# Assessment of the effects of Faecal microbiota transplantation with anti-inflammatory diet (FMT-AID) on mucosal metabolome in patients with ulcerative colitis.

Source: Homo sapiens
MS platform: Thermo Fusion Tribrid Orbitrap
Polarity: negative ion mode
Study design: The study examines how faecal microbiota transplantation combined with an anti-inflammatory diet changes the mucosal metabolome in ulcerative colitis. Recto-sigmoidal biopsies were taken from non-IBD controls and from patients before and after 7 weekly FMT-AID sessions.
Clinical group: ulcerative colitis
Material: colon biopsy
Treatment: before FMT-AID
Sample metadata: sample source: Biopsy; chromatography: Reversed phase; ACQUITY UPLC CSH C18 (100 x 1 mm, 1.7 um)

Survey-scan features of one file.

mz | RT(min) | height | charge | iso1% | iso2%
91.0130 | 9.13 | 4.3e4 | - | - | -
364.2132 | 9.13 | 4.2e4 | - | - | -
452.9230 | 9.13 | 2.8e4 | - | - | -
475.1977 | 9.13 | 2.8e4 | - | - | -
316.2131 | 9.13 | 2.7e4 | - | - | -
226.9661 | 9.13 | 2.6e4 | - | - | -
203.1289 | 9.13 | 2.3e4 | - | - | -
267.0877 | 9.13 | 2.0e4 | - | - | -
375.2754 | 9.13 | 2.0e4 | - | - | -
393.1535 | 9.13 | 1.3e4 | - | - | -
100.9258 | 9.13 | 1.3e4 | - | - | -
398.8868 | 9.13 | 1.2e4 | - | - | -
232.9319 | 9.13 | 1.1e4 | - | - | -
145.9416 | 9.13 | 9.3e3 | - | - | -
412.1924 | 9.13 | 9.0e3 | - | - | -
196.9218 | 9.13 | 8.9e3 | - | - | -
115.9341 | 9.13 | 8.6e3 | - | - | -
100.9445 | 9.13 | 8.4e3 | - | - | -
130.9604 | 9.13 | 8.3e3 | - | - | -
159.9468 | 9.13 | 8.2e3 | - | - | -
101.9413 | 9.13 | 7.2e3 | - | - | -
237.1135 | 9.16 | 1.0e5 | - | - | -
362.1723 | 9.16 | 7.3e4 | - | - | -
173.1183 | 9.16 | 7.0e4 | - | - | -
198.9316 | 9.16 | 2.9e4 | - | - | -
289.0696 | 9.16 | 2.4e4 | - | - | -
255.0728 | 9.16 | 2.3e4 | - | - | -
112.9989 | 9.16 | 1.7e4 | - | - | -
243.9470 | 9.16 | 1.4e4 | - | - | -
224.0566 | 9.16 | 1.3e4 | - | - | -
91.0115 | 9.16 | 7.3e3 | - | - | -
241.1447 | 9.19 | 5.6e4 | - | - | -
419.1845 | 9.19 | 4.6e4 | - | - | -
291.1601 | 9.19 | 3.3e4 | - | - | -
383.2078 | 9.19 | 3.2e4 | - | - | -
625.2617 | 9.19 | 3.1e4 | - | - | -
211.1340 | 9.19 | 2.4e4 | - | - | -
371.2440 | 9.19 | 2.2e4 | - | - | -
199.1340 | 9.19 | 2.1e4 | - | - | -
259.1552 | 9.19 | 2.0e4 | - | - | -
257.1760 | 9.19 | 1.6e4 | - | - | -
453.2318 | 9.19 | 1.4e4 | - | - | -
160.9765 | 9.19 | 1.3e4 | - | - | -
112.9726 | 9.19 | 1.0e4 | - | - | -
351.1814 | 9.19 | 1.0e4 | - | - | -
218.9635 | 9.19 | 1.0e4 | - | - | -
311.1863 | 9.22 | 4.9e4 | - | - | -
225.1497 | 9.22 | 4.6e4 | - | - | -
357.0618 | 9.22 | 2.5e4 | - | - | -
305.0823 | 9.22 | 1.8e4 | - | - | -
238.0776 | 9.22 | 1.1e4 | - | - | -
104.9288 | 9.22 | 9.0e3 | - | - | -
289.1059 | 9.25 | 8.5e4 | - | - | -
389.1738 | 9.25 | 7.2e4 | - | - | -
335.1015 | 9.25 | 6.7e4 | - | - | -
357.0933 | 9.25 | 6.4e4 | - | - | -
353.1967 | 9.25 | 6.1e4 | - | - | -
227.1290 | 9.25 | 5.0e4 | - | - | -
294.1713 | 9.25 | 3.3e4 | - | - | -
323.1866 | 9.25 | 2.7e4 | - | - | -
221.1184 | 9.25 | 2.2e4 | - | - | -
437.2158 | 9.28 | 5.3e4 | - | - | -
431.2288 | 9.28 | 4.4e4 | - | - | -
230.1222 | 9.28 | 3.2e4 | - | - | -
297.1346 | 9.28 | 2.6e4 | - | - | -
409.2235 | 9.28 | 2.1e4 | - | - | -
279.1239 | 9.28 | 2.1e4 | - | - | -
311.1504 | 9.28 | 2.0e4 | - | - | -
271.1553 | 9.28 | 1.9e4 | - | - | -
188.9515 | 9.28 | 1.6e4 | - | - | -
415.2340 | 9.28 | 1.5e4 | - | - | -
355.2493 | 9.28 | 1.4e4 | - | - | -
289.1482 | 9.28 | 9.9e3 | - | - | -
286.2025 | 9.31 | 8.5e4 | - | - | -
209.1547 | 9.31 | 7.9e4 | - | - | -
407.2400 | 9.31 | 7.7e4 | - | - | -
272.1869 | 9.31 | 6.9e4 | - | - | -
294.1842 | 9.31 | 5.8e4 | - | - | -
321.1321 | 9.31 | 5.5e4 | - | - | -
426.2265 | 9.31 | 3.5e4 | - | - | -
261.1498 | 9.31 | 3.3e4 | - | - | -
257.1396 | 9.31 | 3.1e4 | - | - | -
393.2283 | 9.31 | 2.7e4 | - | - | -
367.1587 | 9.31 | 2.4e4 | - | - | -
143.0712 | 9.31 | 2.1e4 | - | - | -
91.0136 | 9.31 | 1.6e4 | - | - | -
464.3147 | 9.31 | 1.5e4 | - | - | -
451.2316 | 9.31 | 1.5e4 | - | - | -
190.9486 | 9.31 | 1.2e4 | - | - | -
788.5456 | 9.31 | 9.5e3 | - | - | -
367.1764 | 9.31 | 8.9e3 | - | - | -
177.0920 | 9.34 | 5.7e4 | - | - | -
239.0926 | 9.34 | 3.5e4 | - | - | -
359.1714 | 9.34 | 2.5e4 | - | - | -
473.1819 | 9.34 | 1.9e4 | - | - | -
323.1502 | 9.34 | 1.6e4 | - | - | -
255.1603 | 9.34 | 1.6e4 | - | - | -
130.9284 | 9.34 | 1.4e4 | - | - | -
723.5173 | 9.34 | 1.4e4 | - | - | -
117.9248 | 9.34 | 1.2e4 | - | - | -
535.3107 | 9.34 | 1.1e4 | - | - | -
431.1713 | 9.37 | 8.7e4 | - | - | -
233.1184 | 9.37 | 5.4e4 | - | - | -
427.2339 | 9.37 | 4.7e4 | - | - | -
293.1797 | 9.37 | 4.5e4 | - | - | -
209.0820 | 9.37 | 3.0e4 | - | - | -
471.2425 | 9.37 | 3.0e4 | - | - | -
189.1285 | 9.37 | 2.3e4 | - | - | -
238.0722 | 9.37 | 2.1e4 | - | - | -
327.2178 | 9.37 | 2.0e4 | - | - | -
301.1658 | 9.37 | 1.5e4 | - | - | -
369.1744 | 9.37 | 1.2e4 | - | - | -
803.5651 | 9.37 | 1.1e4 | - | - | -
423.2520 | 9.37 | 9.5e3 | - | - | -
383.2076 | 9.40 | 6.4e4 | - | - | -
377.1583 | 9.40 | 5.6e4 | - | - | -
320.1870 | 9.40 | 5.1e4 | - | - | -
421.2212 | 9.40 | 3.9e4 | - | - | -
330.1748 | 9.40 | 3.6e4 | - | - | -
281.1760 | 9.40 | 2.9e4 | - | - | -
382.2235 | 9.40 | 2.8e4 | - | - | -
509.2982 | 9.40 | 2.6e4 | - | - | -
195.1027 | 9.40 | 1.9e4 | - | - | -
307.1553 | 9.43 | 7.7e4 | - | - | -
403.1895 | 9.43 | 5.8e4 | - | - | -
267.1604 | 9.43 | 2.1e4 | - | - | -
499.1645 | 9.43 | 1.7e4 | - | - | -
227.0481 | 9.46 | 8.2e4 | - | - | -
231.1755 | 9.46 | 4.6e4 | - | - | -
421.2360 | 9.46 | 4.5e4 | - | - | -
420.2252 | 9.46 | 4.2e4 | - | - | -
430.2082 | 9.46 | 3.9e4 | - | - | -
229.0451 | 9.46 | 2.7e4 | - | - | -
223.1340 | 9.46 | 2.4e4 | - | - | -
420.2142 | 9.46 | 2.1e4 | - | - | -
420.3056 | 9.46 | 1.7e4 | - | - | -
239.0598 | 9.46 | 1.5e4 | - | - | -
312.1895 | 9.46 | 9.2e3 | - | - | -
256.1920 | 9.49 | 7.4e4 | - | - | -
191.1077 | 9.49 | 5.9e4 | - | - | -
105.0623 | 9.49 | 3.4e4 | - | - | -
394.2966 | 9.49 | 2.9e4 | - | - | -
105.1880 | 9.49 | 2.3e4 | - | - | -
321.1709 | 9.49 | 1.8e4 | - | - | -
105.0634 | 9.49 | 1.7e4 | - | - | -
421.1998 | 9.49 | 1.7e4 | - | - | -
105.3130 | 9.49 | 1.5e4 | - | - | -
419.6869 | 9.49 | 1.3e4 | - | - | -
358.2129 | 9.49 | 1.1e4 | - | - | -
318.3537 | 9.49 | 9.1e3 | - | - | -
260.9023 | 9.49 | 8.9e3 | - | - | -
207.1391 | 9.52 | 9.6e4 | - | - | -
464.2766 | 9.52 | 6.2e4 | 1 | 22 | -
795.5040 | 9.52 | 4.9e4 | 1 | 42 | -
421.2702 | 9.52 | 3.9e4 | - | - | -
420.2768 | 9.52 | 3.5e4 | - | - | -
374.2592 | 9.52 | 2.0e4 | - | - | -
215.1653 | 9.52 | 2.0e4 | - | - | -
331.1918 | 9.52 | 1.5e4 | - | - | -
472.2215 | 9.52 | 1.4e4 | - | - | -
462.2604 | 9.52 | 1.1e4 | - | - | -
420.1534 | 9.55 | 7.5e4 | - | - | -
315.1815 | 9.55 | 3.7e4 | - | - | -
422.5541 | 9.55 | 2.8e4 | - | - | -
417.9657 | 9.55 | 2.7e4 | - | - | -
355.1764 | 9.58 | 9.9e4 | - | - | -
221.1547 | 9.58 | 9.3e4 | - | - | -
785.4748 | 9.58 | 8.9e4 | 1 | 49 | 27
195.1390 | 9.58 | 8.4e4 | - | - | -
209.1547 | 9.58 | 6.8e4 | - | - | -
700.4370 | 9.58 | 4.9e4 | 1 | 48 | -
227.1290 | 9.58 | 4.5e4 | - | - | -
504.2019 | 9.58 | 3.0e4 | - | - | -
255.0795 | 9.58 | 2.7e4 | - | - | -
714.4529 | 9.58 | 2.5e4 | - | - | -
323.1864 | 9.58 | 2.5e4 | - | - | -
672.4054 | 9.58 | 1.7e4 | - | - | -
293.1198 | 9.58 | 1.6e4 | - | - | -
299.1865 | 9.58 | 1.4e4 | - | - | -
329.1526 | 9.61 | 6.4e4 | - | - | -
244.1378 | 9.61 | 5.8e4 | - | - | -
210.0772 | 9.61 | 5.1e4 | - | - | -
377.2335 | 9.61 | 4.0e4 | - | - | -
287.2230 | 9.61 | 3.9e4 | - | - | -
429.1508 | 9.61 | 3.8e4 | - | - | -
397.2595 | 9.61 | 2.9e4 | - | - | -
640.4003 | 9.61 | 2.8e4 | 1 | 37 | -
356.1718 | 9.61 | 2.6e4 | - | - | -
393.1014 | 9.61 | 2.6e4 | - | - | -
423.1334 | 9.61 | 2.4e4 | - | - | -
447.1658 | 9.61 | 2.3e4 | - | - | -
397.0612 | 9.61 | 1.8e4 | - | - | -
338.2338 | 9.61 | 1.7e4 | - | - | -
132.9483 | 9.61 | 1.2e4 | - | - | -
486.2284 | 9.61 | 9.6e3 | - | - | -
315.1967 | 9.64 | 8.2e4 | - | - | -
339.1816 | 9.64 | 5.0e4 | - | - | -
169.1233 | 9.64 | 4.7e4 | - | - | -
280.0828 | 9.64 | 4.4e4 | - | - | -
279.1604 | 9.64 | 3.7e4 | - | - | -
462.2991 | 9.64 | 3.2e4 | - | - | -
325.2020 | 9.64 | 3.1e4 | - | - | -
355.2490 | 9.64 | 1.6e4 | - | - | -
168.9893 | 9.64 | 1.1e4 | - | - | -
130.9603 | 9.64 | 1.1e4 | - | - | -
238.0775 | 9.64 | 1.1e4 | - | - | -
255.1214 | 9.67 | 2.8e4 | - | - | -
397.1868 | 9.67 | 2.5e4 | - | - | -
353.1979 | 9.67 | 2.5e4 | - | - | -
84.9905 | 9.67 | 1.0e4 | - | - | -
450.2614 | 9.67 | 9.8e3 | - | - | -
463.2314 | 9.70 | 1.0e5 | - | - | -
343.1399 | 9.70 | 4.0e4 | - | - | -
255.1603 | 9.70 | 2.0e4 | - | - | -
235.1704 | 9.70 | 1.9e4 | - | - | -
91.0061 | 9.70 | 9.6e3 | - | - | -
100.9445 | 9.70 | 8.6e3 | - | - | -
227.1653 | 9.73 | 6.8e4 | - | - | -
413.2178 | 9.73 | 6.8e4 | - | - | -
179.0713 | 9.73 | 5.3e4 | - | - | -
527.1955 | 9.73 | 5.2e4 | - | - | -
247.1705 | 9.73 | 4.3e4 | - | - | -
297.1709 | 9.73 | 3.7e4 | - | - | -
331.2491 | 9.73 | 2.4e4 | - | - | -
357.2649 | 9.73 | 1.5e4 | - | - | -
289.1483 | 9.73 | 1.0e4 | - | - | -
411.2390 | 9.76 | 7.1e4 | - | - | -
305.1760 | 9.76 | 7.1e4 | - | - | -
425.3023 | 9.76 | 6.1e4 | 1 | 23 | -
337.1659 | 9.76 | 3.4e4 | - | - | -
229.1810 | 9.76 | 3.0e4 | - | - | -
381.2648 | 9.76 | 2.7e4 | - | - | -
159.9468 | 9.76 | 1.3e4 | - | - | -
329.1971 | 9.76 | 1.2e4 | - | - | -
498.2459 | 9.79 | 9.9e4 | - | - | -
173.5381 | 9.79 | 5.7e4 | - | - | -
341.1606 | 9.79 | 2.2e4 | - | - | -
283.1553 | 9.79 | 1.4e4 | - | - | -
702.4855 | 9.79 | 1.1e4 | - | - | -
535.2662 | 9.82 | 8.2e4 | - | - | -
349.2021 | 9.82 | 5.0e4 | - | - | -
172.9579 | 9.82 | 3.6e4 | - | - | -
213.1496 | 9.82 | 3.5e4 | - | - | -
351.1813 | 9.82 | 2.8e4 | - | - | -
173.1182 | 9.82 | 1.2e4 | - | - | -
207.1027 | 9.82 | 1.1e4 | - | - | -
178.9773 | 9.82 | 8.5e3 | - | - | -
193.1598 | 9.85 | 8.8e4 | - | - | -
267.1236 | 9.85 | 6.8e4 | - | - | -
249.1134 | 9.85 | 2.8e4 | - | - | -
91.0017 | 9.85 | 2.8e4 | - | - | -
383.2077 | 9.85 | 2.4e4 | - | - | -
315.2177 | 9.85 | 1.1e4 | - | - | -
453.2349 | 9.88 | 5.6e4 | - | - | -
222.0772 | 9.88 | 5.6e4 | - | - | -
311.1859 | 9.88 | 4.4e4 | - | - | -
428.2137 | 9.88 | 4.2e4 | - | - | -
359.2227 | 9.88 | 3.6e4 | - | - | -
501.3911 | 9.88 | 1.7e4 | - | - | -
283.2433 | 9.88 | 1.5e4 | - | - | -
130.9468 | 9.88 | 1.1e4 | - | - | -
241.1446 | 9.90 | 1.1e5 | - | - | -
265.1083 | 9.90 | 7.9e4 | 1 | 17 | -
257.1760 | 9.90 | 7.3e4 | - | - | -
469.3648 | 9.90 | 4.9e4 | - | - | -
450.2991 | 9.90 | 4.7e4 | 1 | 26 | -
339.1816 | 9.90 | 4.2e4 | - | - | -
636.3498 | 9.90 | 3.7e4 | - | - | -
395.2204 | 9.90 | 3.1e4 | - | - | -
265.1810 | 9.90 | 2.9e4 | - | - | -
558.3332 | 9.90 | 1.5e4 | - | - | -
366.2650 | 9.90 | 1.2e4 | - | - | -
130.9285 | 9.90 | 1.2e4 | - | - | -
451.1637 | 9.93 | 4.8e4 | 1 | 26 | 44
374.3277 | 9.93 | 4.1e4 | - | - | -
313.0786 | 9.93 | 3.6e4 | - | - | -
506.3253 | 9.93 | 2.6e4 | - | - | -
717.4377 | 9.93 | 2.4e4 | - | - | -
193.0999 | 9.93 | 2.0e4 | - | - | -
616.2850 | 9.93 | 1.8e4 | - | - | -
537.3264 | 9.93 | 1.5e4 | - | - | -
194.9058 | 9.93 | 1.4e4 | - | - | -
291.1642 | 9.93 | 1.4e4 | - | - | -
333.1355 | 9.93 | 1.3e4 | - | - | -
213.0153 | 9.93 | 1.0e4 | - | - | -
243.1967 | 9.96 | 7.5e4 | - | - | -
201.1496 | 9.96 | 5.9e4 | - | - | -
334.0910 | 9.96 | 5.9e4 | - | - | -
415.2257 | 9.96 | 5.6e4 | 1 | 26 | -
337.1331 | 9.96 | 4.1e4 | - | - | -
401.1490 | 9.96 | 3.9e4 | - | - | -
263.1291 | 9.96 | 3.7e4 | - | - | -
343.2127 | 9.96 | 3.6e4 | - | - | -
90.9936 | 9.96 | 3.4e4 | - | - | -
432.1610 | 9.96 | 2.4e4 | - | - | -
376.9854 | 9.96 | 2.1e4 | - | - | -
238.0722 | 9.96 | 1.9e4 | - | - | -
449.1635 | 9.96 | 1.1e4 | - | - | -
321.1708 | 9.96 | 9.3e3 | - | - | -
610.2677 | 9.96 | 9.2e3 | - | - | -
311.2228 | 9.99 | 1.0e5 | 1 | 17 | -
371.2205 | 9.99 | 9.2e4 | 1 | 21 | -
403.1583 | 9.99 | 8.1e4 | 1 | 18 | -
433.1910 | 9.99 | 5.3e4 | 1 | 22 | -
678.4856 | 9.99 | 5.3e4 | 1 | 44 | -
361.2383 | 9.99 | 4.4e4 | - | - | -
300.2546 | 9.99 | 3.5e4 | - | - | -
195.1390 | 9.99 | 2.2e4 | - | - | -
287.1058 | 9.99 | 2.1e4 | - | - | -
480.3295 | 9.99 | 2.0e4 | - | - | -
303.1749 | 9.99 | 1.4e4 | - | - | -
439.2076 | 9.99 | 1.3e4 | - | - | -
491.1694 | 9.99 | 1.1e4 | - | - | -
303.2906 | 9.99 | 1.1e4 | - | - | -
117.9248 | 9.99 | 1.1e4 | - | - | -
330.7622 | 10.02 | 8.8e4 | - | - | -
328.7641 | 10.02 | 8.8e4 | - | - | -
215.1653 | 10.02 | 8.4e4 | - | - | -
339.1667 | 10.02 | 8.0e4 | - | - | -
457.2444 | 10.02 | 4.8e4 | - | - | -
309.2072 | 10.02 | 4.1e4 | - | - | -
377.2334 | 10.02 | 2.9e4 | - | - | -
580.2352 | 10.02 | 2.3e4 | - | - | -
491.2286 | 10.02 | 2.2e4 | - | - | -
100.9349 | 10.02 | 1.6e4 | - | - | -
325.1955 | 10.02 | 1.4e4 | - | - | -
115.9226 | 10.02 | 1.1e4 | - | - | -
112.9990 | 10.02 | 1.1e4 | - | - | -
112.9875 | 10.02 | 9.6e3 | - | - | -
269.1761 | 10.02 | 9.1e3 | - | - | -
380.2807 | 10.05 | 4.4e4 | - | - | -
264.0879 | 10.05 | 4.3e4 | - | - | -
435.2964 | 10.05 | 4.3e4 | - | - | -
337.2386 | 10.05 | 3.2e4 | - | - | -
534.3568 | 10.05 | 2.8e4 | - | - | -
488.3146 | 10.05 | 2.4e4 | - | - | -
303.2435 | 10.05 | 1.7e4 | - | - | -
690.3963 | 10.05 | 1.7e4 | - | - | -
311.1791 | 10.05 | 1.3e4 | - | - | -
480.1936 | 10.05 | 1.3e4 | - | - | -
455.2478 | 10.05 | 1.2e4 | - | - | -
257.1396 | 10.05 | 1.1e4 | - | - | -
183.0298 | 10.05 | 9.3e3 | - | - | -
347.1840 | 10.08 | 8.4e4 | - | - | -
313.2386 | 10.08 | 7.2e4 | 1 | 20 | -
491.2762 | 10.08 | 6.6e4 | - | - | -
490.1664 | 10.08 | 3.6e4 | - | - | -
90.9942 | 10.08 | 3.4e4 | - | - | -
239.1654 | 10.08 | 3.3e4 | - | - | -
383.1763 | 10.08 | 3.0e4 | - | - | -
539.2795 | 10.08 | 2.4e4 | - | - | -
480.3313 | 10.08 | 2.3e4 | - | - | -
355.1952 | 10.08 | 2.2e4 | - | - | -
187.1339 | 10.08 | 2.0e4 | - | - | -
389.2544 | 10.08 | 1.8e4 | - | - | -
339.2096 | 10.08 | 1.5e4 | - | - | -
385.1734 | 10.08 | 1.4e4 | - | - | -
530.3253 | 10.08 | 1.4e4 | - | - | -
199.0976 | 10.08 | 1.2e4 | - | - | -
68.9955 | 10.08 | 1.0e4 | - | - | -
271.1916 | 10.11 | 7.4e4 | - | - | -
367.1916 | 10.11 | 4.7e4 | - | - | -
341.2335 | 10.11 | 2.3e4 | - | - | -
302.6336 | 10.11 | 2.2e4 | - | - | -
165.0192 | 10.11 | 1.6e4 | - | - | -
380.1597 | 10.11 | 1.1e4 | - | - | -
124.0402 | 10.11 | 9.4e3 | - | - | -
247.1705 | 10.14 | 8.6e4 | - | - | -
239.0675 | 10.14 | 4.1e4 | - | - | -
347.1995 | 10.14 | 2.5e4 | - | - | -
349.2383 | 10.14 | 2.3e4 | - | - | -
171.1026 | 10.14 | 2.3e4 | - | - | -
212.9792 | 10.14 | 1.5e4 | - | - | -
118.9326 | 10.14 | 9.4e3 | - | - | -
645.3397 | 10.17 | 8.9e4 | - | - | -
448.3070 | 10.17 | 8.3e4 | - | - | -
279.2331 | 10.17 | 7.3e4 | 1 | 21 | -
389.2370 | 10.17 | 6.0e4 | - | - | -
393.1719 | 10.17 | 4.6e4 | - | - | -
257.2124 | 10.17 | 3.7e4 | - | - | -
327.1638 | 10.17 | 3.1e4 | - | - | -
415.2703 | 10.17 | 2.2e4 | - | - | -
255.1967 | 10.17 | 1.7e4 | - | - | -
325.2383 | 10.17 | 1.4e4 | - | - | -
402.3590 | 10.20 | 9.0e4 | 1 | 25 | -
466.1666 | 10.20 | 2.7e4 | - | - | -
470.3489 | 10.20 | 2.7e4 | - | - | -
427.1639 | 10.20 | 2.5e4 | - | - | -
407.1875 | 10.20 | 2.4e4 | - | - | -
377.2102 | 10.20 | 2.0e4 | - | - | -
414.3226 | 10.20 | 1.5e4 | - | - | -
472.2459 | 10.20 | 1.2e4 | - | - | -
114.9897 | 10.20 | 1.1e4 | - | - | -
138.0559 | 10.20 | 9.8e3 | - | - | -
441.2494 | 10.23 | 1.1e5 | 1 | 27 | -
379.1564 | 10.23 | 5.4e4 | - | - | -
408.1613 | 10.23 | 2.0e4 | - | - | -
311.1581 | 10.23 | 1.3e4 | - | - | -
130.9288 | 10.23 | 1.3e4 | - | - | -
515.3049 | 10.23 | 1.2e4 | - | - | -
